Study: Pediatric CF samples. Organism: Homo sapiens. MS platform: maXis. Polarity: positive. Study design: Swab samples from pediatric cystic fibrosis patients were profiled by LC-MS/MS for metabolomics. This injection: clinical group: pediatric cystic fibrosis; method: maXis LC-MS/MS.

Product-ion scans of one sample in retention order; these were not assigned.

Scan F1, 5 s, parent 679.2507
337.1027:51 338.1050:7 339.1072:4 365.1341:100 366.1396:14

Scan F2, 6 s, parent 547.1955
233.0767:17 337.1035:100 338.1097:23 405.4636:4

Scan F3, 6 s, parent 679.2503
337.1029:49 338.1058:10 365.1341:100 366.1382:22 367.1360:6

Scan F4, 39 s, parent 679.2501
337.1037:54 338.1064:9 339.1120:3 365.1345:100 366.1382:20 367.1397:4

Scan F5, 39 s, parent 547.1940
233.0762:12 337.1028:100 338.1048:21 339.1151:4

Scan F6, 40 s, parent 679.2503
337.1038:46 338.1053:10 365.1338:100 366.1374:21

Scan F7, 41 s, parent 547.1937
233.0793:16 337.1042:100 338.1061:16

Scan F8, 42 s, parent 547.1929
233.0760:16 337.1045:100 338.1073:18 339.1000:4

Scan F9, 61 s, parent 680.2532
337.1043:45 338.1092:6 365.1352:100 366.1369:24

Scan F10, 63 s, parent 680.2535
337.1033:53 338.1056:7 365.1352:100 366.1398:22 367.1396:6

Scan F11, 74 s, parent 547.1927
233.0790:14 234.0784:3 337.1035:100 338.1096:23 366.1353:4 407.0477:3

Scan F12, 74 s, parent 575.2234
233.0717:8 261.1070:11 262.1086:12 300.9234:6 337.0468:7 337.1050:76 338.1045:21 365.1343:100 366.1393:31 386.0131:7

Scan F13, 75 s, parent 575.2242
233.0755:9 236.9791:5 261.1097:24 267.0552:5 337.1024:78 338.1132:18 354.9503:7 365.1324:100 366.1350:14 395.1208:6

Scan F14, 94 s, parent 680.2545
337.1043:57 338.1058:14 339.1116:4 365.1350:100 366.1365:23 367.1400:6

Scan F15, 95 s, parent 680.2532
337.1047:63 338.1086:12 365.1345:100 366.1390:20 367.1405:3

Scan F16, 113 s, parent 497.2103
134.9963:7 164.9156:9 179.0394:7 243.0975:8 314.0468:9 337.1023:100 338.1075:48 339.1091:15 420.9665:8 430.4315:8

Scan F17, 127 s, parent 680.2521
337.1055:39 338.1066:12 365.1336:100 366.1382:19

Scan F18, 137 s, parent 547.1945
164.9218:3 233.0541:4 233.0777:18 324.0833:4 337.1035:100 338.1036:22 339.2589:5 367.1352:4 383.8811:3 389.0506:4

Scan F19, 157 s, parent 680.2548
337.1038:45 338.1051:6 365.1346:100 366.1384:24

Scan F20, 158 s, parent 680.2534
337.1039:51 338.1071:11 365.1351:100 366.1380:25 367.1413:4

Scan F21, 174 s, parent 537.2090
89.0571:4 187.0739:3 223.0972:5 225.1081:10 337.1038:100 338.1119:16 339.1141:7 365.1257:4 416.1429:3 419.0408:3

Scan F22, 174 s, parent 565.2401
244.1014:6 251.1253:100 295.0258:5 337.1095:24 338.0994:7 339.1216:6 365.1343:76 366.1346:13 425.0729:6 469.0376:6

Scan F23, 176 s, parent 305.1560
105.0325:8 122.0842:9 123.0417:12 137.0572:20 159.0885:8 169.0206:10 178.9966:9 181.0637:9 200.0778:8 305.1545:100

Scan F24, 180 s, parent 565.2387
169.0496:6 243.0906:9 251.1248:100 252.1282:22 272.9442:5 337.1014:41 338.0989:8 365.1403:16 366.1322:10 517.1155:7

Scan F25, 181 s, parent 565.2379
201.0050:4 251.1242:100 252.1266:17 337.1057:25 338.1115:6 365.1381:18 406.6999:4 407.0455:4 517.1178:4 531.6006:5

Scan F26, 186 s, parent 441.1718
177.0529:9 211.0645:9 233.0751:10 257.0820:9 261.0612:13 279.1234:9 293.1250:10 310.0796:9 439.1524:14 441.1721:100

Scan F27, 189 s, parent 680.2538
337.1037:43 338.1062:12 365.1340:100 366.1387:20 367.1391:4

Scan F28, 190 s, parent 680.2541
337.1036:47 338.1078:14 365.1346:100 366.1376:20 367.1433:5

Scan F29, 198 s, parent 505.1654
163.0697:9 175.0700:11 261.1070:7 267.1221:8 267.1516:11 337.1033:19 365.1339:41 383.0651:8 490.1413:9 505.1646:100

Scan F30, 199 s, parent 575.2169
147.0431:7 181.0472:10 207.0992:7 249.1089:6 261.1075:38 337.1034:72 338.1079:13 365.1360:100 366.1393:23 575.2133:32
